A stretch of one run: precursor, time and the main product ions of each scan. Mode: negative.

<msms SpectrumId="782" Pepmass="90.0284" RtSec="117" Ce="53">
<mz_values>90.0285 74.9589 86.2966 50.9239</mz_values>
<intensity_values>1000 122 117 108</intensity_values>
</msms>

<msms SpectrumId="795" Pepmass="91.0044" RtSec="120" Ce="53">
<mz_values>82.8110 53.7295</mz_values>
<intensity_values>1000 985</intensity_values>
</msms>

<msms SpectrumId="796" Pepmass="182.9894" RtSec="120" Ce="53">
<mz_values>68.9958 112.9871</mz_values>
<intensity_values>1000 250</intensity_values>
</msms>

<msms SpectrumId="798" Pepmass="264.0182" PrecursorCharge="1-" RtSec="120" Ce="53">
<mz_values>57.9757</mz_values>
<intensity_values>1000</intensity_values>
</msms>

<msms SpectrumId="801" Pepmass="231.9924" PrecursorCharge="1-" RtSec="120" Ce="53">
<mz_values>57.9757 195.0918</mz_values>
<intensity_values>1000 36</intensity_values>
</msms>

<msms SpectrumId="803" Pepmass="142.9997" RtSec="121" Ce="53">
<mz_values>143.0002 53.0033 91.2843 104.4243 55.2927 68.6388</mz_values>
<intensity_values>1000 678 344 314 267 254</intensity_values>
</msms>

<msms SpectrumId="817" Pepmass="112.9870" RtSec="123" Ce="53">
<mz_values>68.9958 112.9873</mz_values>
<intensity_values>1000 44</intensity_values>
</msms>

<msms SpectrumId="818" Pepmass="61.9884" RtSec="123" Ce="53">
<mz_values>61.9883</mz_values>
<intensity_values>1000</intensity_values>
</msms>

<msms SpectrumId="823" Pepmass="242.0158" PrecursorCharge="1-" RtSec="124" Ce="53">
<mz_values>144.0039 57.9759 113.9935 112.9895 59.0141 174.0141 71.0142 143.0002 206.0406 72.9935 91.9886 72.0177 209.9910 242.0157 73.9971</mz_values>
<intensity_values>1000 973 909 727 653 620 608 545 540 490 464 381 364 336 330</intensity_values>
</msms>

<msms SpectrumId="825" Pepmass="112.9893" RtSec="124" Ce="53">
<mz_values>68.9959 112.9870</mz_values>
<intensity_values>1000 45</intensity_values>
</msms>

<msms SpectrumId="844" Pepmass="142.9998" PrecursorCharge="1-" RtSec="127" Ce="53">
<mz_values>115.9222 91.9920 87.0092 115.0048 71.0139 59.0139 136.0083 51.0560</mz_values>
<intensity_values>1000 753 527 520 514 468 382 328</intensity_values>
</msms>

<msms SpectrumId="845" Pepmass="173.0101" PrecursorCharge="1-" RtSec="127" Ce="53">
<mz_values>144.0033 113.9925 71.0139 59.0136</mz_values>
<intensity_values>1000 806 515 378</intensity_values>
</msms>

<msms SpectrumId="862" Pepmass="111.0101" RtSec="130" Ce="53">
<mz_values>83.0145 91.9921 97.0370 66.0184 68.0146</mz_values>
<intensity_values>1000 348 296 279 262</intensity_values>
</msms>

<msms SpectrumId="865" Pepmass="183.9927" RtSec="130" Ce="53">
<mz_values>68.9958 69.9992 113.9904 91.9887 112.9869 91.9949 60.0458 136.9799 60.9903</mz_values>
<intensity_values>1000 502 219 180 121 85 37 36 30</intensity_values>
</msms>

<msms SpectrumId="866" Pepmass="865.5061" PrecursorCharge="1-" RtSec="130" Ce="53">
<mz_values>78.9594 865.5076 91.9916 620.4393 489.3964 152.9983 665.4225 290.1018 446.1447 197.0765 96.9707</mz_values>
<intensity_values>1000 925 96 66 61 54 53 48 47 46 45</intensity_values>
</msms>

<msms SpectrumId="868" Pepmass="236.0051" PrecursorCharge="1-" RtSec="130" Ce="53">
<mz_values>61.9884 173.1147 100.1657 78.5870 74.7121 66.4117 54.1388 50.8609 51.2637</mz_values>
<intensity_values>1000 85 75 71 67 63 61 59 57</intensity_values>
</msms>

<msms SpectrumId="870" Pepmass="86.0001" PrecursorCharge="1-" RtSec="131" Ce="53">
<mz_values>86.0002 66.8069 55.8394 56.2257 70.9819</mz_values>
<intensity_values>1000 82 69 68 62</intensity_values>
</msms>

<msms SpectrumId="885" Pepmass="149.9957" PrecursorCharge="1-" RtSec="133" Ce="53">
<mz_values>149.9957 106.0061 129.9505 72.8822</mz_values>
<intensity_values>1000 411 188 157</intensity_values>
</msms>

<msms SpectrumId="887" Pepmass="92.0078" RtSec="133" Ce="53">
<mz_values>57.2558 58.0890 51.7003</mz_values>
<intensity_values>1000 858 775</intensity_values>
</msms>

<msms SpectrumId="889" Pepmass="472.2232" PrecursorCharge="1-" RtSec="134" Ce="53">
<mz_values>88.0412 472.2245 317.3743 139.5433 132.4518 113.7062 110.1712 75.3435 62.8587 61.6578</mz_values>
<intensity_values>1000 970 146 136 127 112 109 102 98 92</intensity_values>
</msms>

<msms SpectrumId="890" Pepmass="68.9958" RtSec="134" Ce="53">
<mz_values>58.3509 55.1852 62.8335 51.4617</mz_values>
<intensity_values>1000 815 799 677</intensity_values>
</msms>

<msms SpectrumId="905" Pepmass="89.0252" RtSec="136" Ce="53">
<mz_values>89.0252 71.0140 87.0095</mz_values>
<intensity_values>1000 30 19</intensity_values>
</msms>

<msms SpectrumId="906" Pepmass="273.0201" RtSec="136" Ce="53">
<mz_values>68.9959 112.9871 89.0252 130.8800 159.9424 150.1956 66.0551 59.9009</mz_values>
<intensity_values>1000 209 191 51 50 50 43 39</intensity_values>
</msms>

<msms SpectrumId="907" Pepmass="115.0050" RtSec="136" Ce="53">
<mz_values>91.9894 115.0051 71.0141 76.5991 88.2060 80.6667 57.2928 69.5570 60.3485</mz_values>
<intensity_values>1000 798 509 317 270 259 247 247 239</intensity_values>
</msms>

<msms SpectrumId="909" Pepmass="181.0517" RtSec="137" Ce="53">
<mz_values>57.9757 135.0467 181.0518 72.9934 134.0388 119.0513</mz_values>
<intensity_values>1000 888 738 569 417 371</intensity_values>
</msms>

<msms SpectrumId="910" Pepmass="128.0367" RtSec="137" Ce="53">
<mz_values>128.0367 94.0906 50.8312 59.5633 60.6374 62.4029 69.7904</mz_values>
<intensity_values>1000 270 237 236 227 219 217</intensity_values>
</msms>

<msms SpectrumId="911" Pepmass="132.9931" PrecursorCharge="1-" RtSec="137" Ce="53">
<mz_values>68.9959 112.9876 91.9895 96.0302 67.0773</mz_values>
<intensity_values>1000 153 121 91 75</intensity_values>
</msms>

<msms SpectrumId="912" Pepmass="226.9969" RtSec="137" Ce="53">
<mz_values>112.9898 71.0141 141.4588 120.3499 53.4410 131.2344 54.5404 74.7690 55.4197</mz_values>
<intensity_values>1000 877 791 698 682 656 648 623 537</intensity_values>
</msms>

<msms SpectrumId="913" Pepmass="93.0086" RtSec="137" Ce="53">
<mz_values>93.0105 65.0146 65.9989 64.0066 83.0713</mz_values>
<intensity_values>1000 860 304 223 186</intensity_values>
</msms>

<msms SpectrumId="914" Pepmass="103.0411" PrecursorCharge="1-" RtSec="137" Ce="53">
<mz_values>59.0137 103.0415 61.9883 67.9420 57.0346</mz_values>
<intensity_values>1000 461 203 172 152</intensity_values>
</msms>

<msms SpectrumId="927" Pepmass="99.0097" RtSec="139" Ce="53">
<mz_values>71.0138 89.7590 92.1422 93.8643 51.1040 69.6683 71.7544 62.0977 67.0409</mz_values>
<intensity_values>1000 649 584 564 539 529 522 518 515</intensity_values>
</msms>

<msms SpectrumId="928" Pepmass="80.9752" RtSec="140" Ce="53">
<mz_values>70.4811</mz_values>
<intensity_values>1000</intensity_values>
</msms>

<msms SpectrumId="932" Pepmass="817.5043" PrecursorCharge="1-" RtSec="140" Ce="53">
<mz_values>78.9594 817.5072 279.2336 59.0139 327.2351 381.3074 196.0593</mz_values>
<intensity_values>1000 844 273 80 72 68 63</intensity_values>
</msms>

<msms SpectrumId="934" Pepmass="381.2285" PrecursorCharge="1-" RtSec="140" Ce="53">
<mz_values>381.2298 91.9914 69.0346 61.9884 353.0875 239.2087 72.9261 159.9957 121.0374</mz_values>
<intensity_values>1000 446 158 151 104 100 96 91 90</intensity_values>
</msms>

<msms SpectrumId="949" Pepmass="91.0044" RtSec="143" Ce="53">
<mz_values>78.0187 55.4167 59.1382 79.8063</mz_values>
<intensity_values>1000 841 830 776</intensity_values>
</msms>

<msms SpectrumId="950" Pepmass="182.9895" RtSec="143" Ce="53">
<mz_values>68.9958 112.9871</mz_values>
<intensity_values>1000 251</intensity_values>
</msms>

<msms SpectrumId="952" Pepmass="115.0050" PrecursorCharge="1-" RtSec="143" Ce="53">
<mz_values>74.0251 72.0174 91.9897 81.7402 66.5149 52.5384</mz_values>
<intensity_values>1000 906 382 278 250 228</intensity_values>
</msms>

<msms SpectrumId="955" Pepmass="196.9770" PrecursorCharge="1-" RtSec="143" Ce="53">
<mz_values>80.9655 96.9610 59.0138 100.0132 79.9577 179.9705 60.0172 81.9651 91.9898 80.9577 72.0176 73.9971 165.1219 144.1215</mz_values>
<intensity_values>1000 734 656 529 479 467 386 239 216 148 140 138 132 110</intensity_values>
</msms>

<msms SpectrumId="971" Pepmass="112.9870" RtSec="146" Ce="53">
<mz_values>68.9959</mz_values>
<intensity_values>1000</intensity_values>
</msms>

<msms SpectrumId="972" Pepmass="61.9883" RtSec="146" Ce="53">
<mz_values>61.9883</mz_values>
<intensity_values>1000</intensity_values>
</msms>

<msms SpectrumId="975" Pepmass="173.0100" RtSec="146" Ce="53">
<mz_values>91.9938 91.9875 143.0000 63.0026</mz_values>
<intensity_values>1000 522 252 194</intensity_values>
</msms>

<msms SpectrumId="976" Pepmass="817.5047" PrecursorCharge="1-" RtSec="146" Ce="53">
<mz_values>78.9595 91.9937 279.2331 780.4534 718.6767 531.5451 512.6707 84.9409 282.8763</mz_values>
<intensity_values>1000 453 261 204 171 166 159 150 148</intensity_values>
</msms>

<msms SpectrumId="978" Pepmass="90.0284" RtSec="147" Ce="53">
<mz_values>90.0285 84.6418 70.2023 74.6177 52.6894 58.8240</mz_values>
<intensity_values>1000 148 144 134 128 126</intensity_values>
</msms>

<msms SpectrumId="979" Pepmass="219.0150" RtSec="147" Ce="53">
<mz_values>91.9940 91.9875 68.9961 162.9111 103.0302 56.9223 53.0109</mz_values>
<intensity_values>1000 534 233 196 193 181 167</intensity_values>
</msms>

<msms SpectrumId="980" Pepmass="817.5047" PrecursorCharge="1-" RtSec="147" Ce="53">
<mz_values>91.9892 78.9595 91.9956 295.0781 315.9703 211.9046 122.1444 113.8994 59.8966</mz_values>
<intensity_values>1000 920 393 234 215 209 208 193 162</intensity_values>
</msms>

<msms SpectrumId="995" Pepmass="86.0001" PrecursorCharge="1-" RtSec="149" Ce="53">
<mz_values>77.7996 59.4506 61.4694 82.7758 83.8197</mz_values>
<intensity_values>1000 877 847 840 839</intensity_values>
</msms>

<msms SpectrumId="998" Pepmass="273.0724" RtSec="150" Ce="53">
<mz_values>68.9959 89.0251 112.9870 91.9901 148.0424 89.0205 203.0538</mz_values>
<intensity_values>1000 312 250 167 69 56 54</intensity_values>
</msms>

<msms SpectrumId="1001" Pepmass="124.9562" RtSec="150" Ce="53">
<mz_values>96.9610 79.9578 80.2832 92.3659 78.1525</mz_values>
<intensity_values>1000 164 82 72 63</intensity_values>
</msms>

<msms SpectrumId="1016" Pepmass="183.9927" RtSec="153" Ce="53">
<mz_values>68.9959 69.9994 113.9905 91.9906 112.9872 119.9414 91.0866 161.0828 77.0982</mz_values>
<intensity_values>1000 460 193 139 111 34 31 31 30</intensity_values>
</msms>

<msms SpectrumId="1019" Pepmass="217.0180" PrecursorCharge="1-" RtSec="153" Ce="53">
<mz_values>137.0622 79.9578 106.0439 119.0517 207.0419 88.8708 69.9715</mz_values>
<intensity_values>1000 535 266 255 127 112 100</intensity_values>
</msms>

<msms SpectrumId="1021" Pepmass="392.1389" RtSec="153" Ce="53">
<mz_values>79.9577 124.0088 348.1509 80.9657 91.9940 91.9881</mz_values>
<intensity_values>1000 520 76 59 59 49</intensity_values>
</msms>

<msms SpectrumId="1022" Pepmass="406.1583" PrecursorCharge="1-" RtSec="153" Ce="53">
<mz_values>61.9883 91.9916 343.1656 87.0569 88.0411 143.9527</mz_values>
<intensity_values>1000 289 188 171 170 70</intensity_values>
</msms>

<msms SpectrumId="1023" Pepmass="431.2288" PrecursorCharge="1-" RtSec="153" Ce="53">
<mz_values>91.9888 431.2329 316.1819 317.9969 80.0482</mz_values>
<intensity_values>1000 551 393 344 286</intensity_values>
</msms>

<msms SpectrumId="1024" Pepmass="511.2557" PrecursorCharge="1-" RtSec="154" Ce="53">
<mz_values>79.9578 511.2542 91.9934 80.9653 91.9878 106.9818 195.0525 96.9607 173.2236 51.8955</mz_values>
<intensity_values>1000 625 180 136 93 77 51 50 46 35</intensity_values>
</msms>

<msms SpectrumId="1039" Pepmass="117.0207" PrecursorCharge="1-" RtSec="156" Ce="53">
<mz_values>73.0297 117.0209 99.0098</mz_values>
<intensity_values>1000 231 77</intensity_values>
</msms>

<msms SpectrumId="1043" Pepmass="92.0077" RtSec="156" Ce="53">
<mz_values>67.1348 79.8248 89.3696</mz_values>
<intensity_values>1000 851 846</intensity_values>
</msms>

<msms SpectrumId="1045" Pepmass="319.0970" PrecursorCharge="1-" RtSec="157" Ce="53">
<mz_values>319.0993 102.0573 128.0371 84.0460 59.0138 91.9907 121.9156</mz_values>
<intensity_values>1000 844 516 440 386 384 310</intensity_values>
</msms>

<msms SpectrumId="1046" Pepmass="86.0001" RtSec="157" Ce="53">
<mz_values>86.0002 67.3039 62.2400 58.4353 51.5173 69.5691 50.9990 58.6647 58.4966 50.6167</mz_values>
<intensity_values>1000 48 45 43 43 43 42 42 41 38</intensity_values>
</msms>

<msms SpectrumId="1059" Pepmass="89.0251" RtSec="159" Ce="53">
<mz_values>89.0251 71.0139 87.0094</mz_values>
<intensity_values>1000 26 21</intensity_values>
</msms>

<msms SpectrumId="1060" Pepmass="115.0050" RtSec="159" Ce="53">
<mz_values>71.0139 91.9889 91.9948 68.9959 115.0053</mz_values>
<intensity_values>1000 397 366 318 235</intensity_values>
</msms>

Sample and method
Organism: Mus musculus
Mass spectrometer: Thermo Q Exactive Orbitrap
This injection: dose: 3 µg per mouse; time: 4 h after injection; treatment: intracerebroventricular leptin; material: duodenum intestinal content; treatment group: Leptin; sample source: Intestinal content
Title: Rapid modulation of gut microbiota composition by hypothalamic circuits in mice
